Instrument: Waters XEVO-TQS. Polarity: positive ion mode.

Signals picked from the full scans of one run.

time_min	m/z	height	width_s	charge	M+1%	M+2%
17.39	679.727	5.3e7	506	-	-	-
17.39	371.383	5.1e7	28	-	-	-
17.39	679.919	4.0e7	445	-	-	-
17.39	679.983	3.5e7	506	-	-	-
17.39	680.432	3.0e7	504	-	-	-
17.39	459.230	3.0e7	156	-	-	-
17.39	268.741	2.9e7	22	-	-	-
17.39	459.294	2.7e7	158	-	-	-
17.39	366.837	2.4e7	59	-	-	-
17.39	367.029	2.4e7	81	-	-	-
17.39	414.987	2.3e7	136	-	-	-
17.39	458.845	2.3e7	91	-	-	-
17.39	367.221	2.3e7	97	-	-	-
17.39	269.253	2.2e7	15	-	-	-
17.39	371.767	2.1e7	19	-	-	-
17.39	678.831	2.1e7	49	-	-	-
17.39	269.381	2.0e7	16	-	-	-
17.39	277.385	1.9e7	50	-	-	-
17.39	371.895	1.8e7	12	-	-	-
17.39	317.854	1.7e7	10	-	-	-
17.39	753.480	1.7e7	15	-	-	-
17.39	82.900	1.6e7	9	-	-	-
17.39	422.798	1.6e7	18	-	-	-
17.41	679.023	5.9e7	468	-	-	-
17.41	317.469	5.7e7	24	-	-	-
17.41	678.959	5.3e7	445	-	-	-
17.41	680.047	3.6e7	438	-	-	-
17.41	680.111	3.6e7	499	-	-	-
17.41	202.720	3.0e7	153	-	-	-
17.41	459.358	2.8e7	153	-	-	-
17.41	415.179	2.5e7	151	-	-	-
17.41	458.909	2.4e7	93	-	-	-
17.41	318.750	2.4e7	18	-	-	-
17.41	268.997	2.3e7	19	-	-	-
17.41	680.752	2.1e7	43	-	-	-
17.41	319.518	2.1e7	19	-	-	-
17.41	277.193	2.0e7	143	-	-	-
17.41	277.129	2.0e7	136	-	-	-
17.41	323.168	1.9e7	21	-	-	-
17.41	277.001	1.9e7	15	-	-	-
17.41	276.937	1.9e7	14	-	-	-
17.41	316.637	1.9e7	16	-	-	-
17.41	323.104	1.7e7	8	-	-	-
17.41	317.982	1.7e7	8	-	-	-
17.41	323.040	1.6e7	9	-	-	-
17.41	276.809	1.6e7	12	-	-	-
17.43	316.829	5.4e7	23	-	-	-
17.43	316.765	4.7e7	26	-	-	-
17.43	459.422	2.8e7	119	-	-	-
17.43	318.814	2.6e7	19	-	-	-
17.43	415.051	2.5e7	136	-	-	-
17.43	319.454	2.3e7	22	-	-	-
17.43	393.985	2.1e7	37	-	-	-
17.43	394.242	2.0e7	24	-	-	-
17.43	318.174	1.9e7	15	-	-	-
17.43	394.049	1.8e7	29	-	-	-
17.43	367.477	1.7e7	38	-	-	-
17.44	371.255	5.6e7	26	-	-	-
17.44	371.511	5.2e7	25	-	-	-
17.44	371.639	3.6e7	28	-	-	-
17.44	319.134	2.6e7	31	-	-	-
17.44	459.101	2.6e7	156	-	-	-
17.44	353.327	1.8e7	16	-	-	-
17.44	318.686	1.8e7	13	-	-	-
17.44	394.562	1.7e7	9	-	-	-
17.44	407.303	1.7e7	31	-	-	-
17.44	353.007	1.7e7	12	-	-	-
17.46	317.534	4.8e7	23	-	-	-
17.46	678.895	3.6e7	492	-	-	-
17.46	319.262	3.1e7	25	-	-	-
17.46	319.198	2.9e7	30	-	-	-
17.46	318.878	2.8e7	22	-	-	-
17.46	319.326	2.7e7	29	-	-	-
17.46	317.662	2.6e7	23	-	-	-
17.46	317.726	2.2e7	17	-	-	-
17.46	317.790	2.1e7	12	-	-	-
17.46	445.016	2.0e7	14	-	-	-
17.46	353.071	2.0e7	21	-	-	-
17.46	380.796	1.9e7	28	-	-	-
17.46	318.302	1.9e7	16	-	-	-
17.46	325.345	1.8e7	18	-	-	-
17.46	325.409	1.8e7	13	-	-	-
17.46	353.135	1.8e7	21	-	-	-
17.46	353.391	1.8e7	8	-	-	-
17.46	394.370	1.8e7	23	-	-	-
17.46	445.080	1.7e7	15	-	-	-
17.46	276.873	1.7e7	9	-	-	-
17.46	181.716	1.6e7	12	-	-	-
17.48	371.191	5.7e7	26	-	-	-
17.48	371.127	5.6e7	27	-	-	-
17.48	467.169	5.4e7	22	-	-	-
17.48	366.389	5.3e7	56	-	-	-
17.48	370.935	5.0e7	29	-	-	-
17.48	466.913	4.5e7	22	-	-	-
17.48	466.977	4.4e7	21	-	-	-
17.48	370.871	4.4e7	28	-	-	-
17.48	467.361	4.3e7	24	-	-	-
17.48	370.807	4.3e7	26	-	-	-
17.48	466.849	4.1e7	22	-	-	-
17.48	316.701	3.9e7	23	-	-	-
17.48	370.743	3.7e7	24	-	-	-
17.48	466.785	3.7e7	20	-	-	-
17.48	680.303	3.2e7	510	-	-	-
17.48	319.070	2.9e7	39	-	-	-
17.48	371.703	2.6e7	26	-	-	-
17.48	319.006	2.6e7	24	-	-	-
17.48	319.390	2.5e7	23	-	-	-
17.48	366.773	2.3e7	53	-	-	-
17.48	467.745	2.1e7	12	-	-	-
17.48	325.281	1.9e7	22	-	-	-
17.48	406.983	1.8e7	12	-	-	-
17.48	353.199	1.8e7	16	-	-	-
17.48	353.263	1.7e7	24	-	-	-
17.48	407.431	1.7e7	29	-	-	-
17.48	256.894	1.6e7	21	-	-	-
17.49	365.941	5.9e7	74	-	-	-
17.49	366.325	5.7e7	56	-	-	-
17.49	371.063	5.5e7	29	-	-	-
17.49	370.999	5.3e7	28	-	-	-
17.49	317.598	3.4e7	24	-	-	-
17.49	364.468	3.0e7	80	-	-	-
17.49	381.052	2.1e7	39	-	-	-
17.49	318.046	2.1e7	14	-	-	-
17.49	324.961	2.0e7	18	-	-	-
17.49	325.217	1.8e7	17	-	-	-
17.49	407.367	1.8e7	31	-	-	-
17.49	318.110	1.8e7	14	-	-	-
17.49	380.731	1.8e7	12	-	-	-
17.49	327.586	1.7e7	11	-	-	-
17.49	318.238	1.7e7	12	-	-	-
17.51	467.297	5.1e7	21	-	-	-
17.51	467.233	4.8e7	22	-	-	-
17.51	467.041	4.7e7	23	-	-	-
17.51	202.848	3.4e7	73	-	-	-
17.51	467.553	3.3e7	23	-	-	-
17.51	466.721	3.3e7	22	-	-	-
17.51	339.432	3.0e7	27	-	-	-
17.51	467.617	2.6e7	19	-	-	-
17.51	300.885	2.5e7	21	-	-	-
17.51	366.709	2.2e7	62	-	-	-
17.51	300.821	2.2e7	19	-	-	-
17.51	301.397	2.1e7	18	-	-	-
17.51	413.066	2.1e7	31	-	-	-
17.51	467.681	2.0e7	16	-	-	-
17.51	381.244	2.0e7	24	-	-	-
17.51	325.153	1.9e7	19	-	-	-
17.51	333.285	1.8e7	11	-	-	-
17.51	371.831	1.7e7	14	-	-	-
17.51	445.336	1.7e7	19	-	-	-
17.51	467.809	1.7e7	8	-	-	-
17.51	753.159	1.6e7	7	-	-	-
17.53	467.105	4.9e7	24	-	-	-
17.53	467.425	4.4e7	20	-	-	-
17.53	366.453	4.1e7	86	-	-	-
17.53	467.489	3.4e7	23	-	-	-
17.53	339.240	3.4e7	29	-	-	-
17.53	301.141	2.8e7	21	-	-	-
17.53	301.269	2.6e7	23	-	-	-
17.53	466.657	2.3e7	18	-	-	-
17.53	341.161	2.2e7	27	-	-	-
17.53	445.208	1.9e7	26	-	-	-
17.53	394.306	1.9e7	34	-	-	-
17.53	355.184	1.8e7	12	-	-	-
17.53	340.841	1.7e7	15	-	-	-
17.53	355.312	1.7e7	15	-	-	-
17.53	458.781	1.7e7	9	-	-	-
17.53	355.376	1.7e7	7	-	-	-
17.54	344.939	4.5e7	22	-	-	-
17.54	345.515	4.1e7	21	-	-	-
17.54	273.031	2.5e7	16	-	-	-
17.54	341.225	2.3e7	25	-	-	-
17.54	325.089	2.1e7	19	-	-	-
17.54	381.180	2.1e7	51	-	-	-
17.54	381.308	2.1e7	27	-	-	-
17.54	695.156	2.0e7	21	-	-	-
17.54	341.353	2.0e7	18	-	-	-
17.54	341.417	2.0e7	17	-	-	-
17.54	380.860	1.9e7	36	-	-	-
17.54	394.114	1.8e7	31	-	-	-
17.54	422.862	1.8e7	20	-	-	-
17.54	333.029	1.8e7	6	-	-	-
17.54	444.888	1.7e7	9	-	-	-
17.54	338.600	1.7e7	13	-	-	-
17.54	445.464	1.7e7	14	-	-	-
17.54	695.477	1.6e7	30	-	-	-
17.54	753.351	1.6e7	19	-	-	-
17.56	345.195	5.0e7	22	-	-	-
17.56	345.259	5.0e7	23	-	-	-
17.56	345.323	4.9e7	22	-	-	-
17.56	344.875	4.4e7	21	-	-	-
17.56	345.451	4.2e7	21	-	-	-
17.56	338.984	3.6e7	27	-	-	-
17.56	338.920	3.5e7	25	-	-	-
17.56	339.176	3.4e7	29	-	-	-
17.56	339.368	3.4e7	25	-	-	-
17.56	339.112	3.4e7	25	-	-	-
17.56	345.579	3.2e7	21	-	-	-
17.56	339.304	3.2e7	28	-	-	-
17.56	344.747	3.0e7	27	-	-	-
17.56	338.728	2.8e7	29	-	-	-
